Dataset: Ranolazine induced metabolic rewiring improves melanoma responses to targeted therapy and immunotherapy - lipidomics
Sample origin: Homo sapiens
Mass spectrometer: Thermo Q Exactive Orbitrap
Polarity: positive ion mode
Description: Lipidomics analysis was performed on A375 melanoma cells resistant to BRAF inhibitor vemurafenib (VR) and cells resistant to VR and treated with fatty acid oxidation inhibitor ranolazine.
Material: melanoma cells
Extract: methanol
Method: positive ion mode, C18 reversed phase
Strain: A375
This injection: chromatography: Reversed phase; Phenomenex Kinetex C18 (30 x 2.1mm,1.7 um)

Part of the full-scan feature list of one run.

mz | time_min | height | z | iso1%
157.0862 | 3.68 | 1.6e5 | - | -
392.2284 | 3.68 | 1.5e5 | - | -
341.1964 | 3.68 | 1.3e5 | - | -
563.5401 | 3.68 | 1.3e5 | - | -
362.2177 | 3.68 | 1.2e5 | - | -
237.1488 | 3.68 | 1.1e5 | - | -
135.0840 | 3.68 | 1.1e5 | - | -
177.1277 | 3.68 | 1.0e5 | - | -
418.2443 | 3.68 | 9.8e4 | - | -
278.1602 | 3.68 | 8.9e4 | - | -
288.2537 | 3.68 | 8.8e4 | - | -
136.1123 | 3.68 | 8.0e4 | - | -
339.1809 | 3.68 | 7.9e4 | - | -
492.2810 | 3.68 | 7.2e4 | - | -
450.2706 | 3.68 | 6.4e4 | - | -
183.1859 | 3.70 | 2.2e5 | - | -
196.1335 | 3.70 | 1.6e5 | - | -
193.1226 | 3.70 | 1.6e5 | - | -
141.0912 | 3.70 | 1.5e5 | - | -
284.2952 | 3.70 | 1.2e5 | - | -
269.1751 | 3.70 | 1.1e5 | - | -
225.1488 | 3.70 | 9.1e4 | - | -
253.1801 | 3.70 | 9.1e4 | - | -
187.0968 | 3.70 | 8.1e4 | - | -
364.1970 | 3.70 | 7.1e4 | - | -
151.0756 | 3.70 | 7.0e4 | - | -
436.2549 | 3.70 | 6.9e4 | - | -
476.2861 | 3.70 | 6.9e4 | - | -
162.1280 | 3.70 | 6.7e4 | - | -
183.1019 | 3.72 | 2.8e5 | - | -
750.7094 | 3.72 | 2.8e5 | - | -
197.2015 | 3.72 | 1.9e5 | - | -
267.1594 | 3.72 | 1.8e5 | - | -
724.6944 | 3.72 | 1.7e5 | - | -
253.1438 | 3.72 | 1.2e5 | - | -
269.1387 | 3.72 | 9.6e4 | - | -
229.1438 | 3.72 | 9.6e4 | - | -
307.1907 | 3.72 | 6.9e4 | - | -
371.2072 | 3.72 | 5.6e4 | - | -
308.1861 | 3.72 | 5.2e4 | - | -
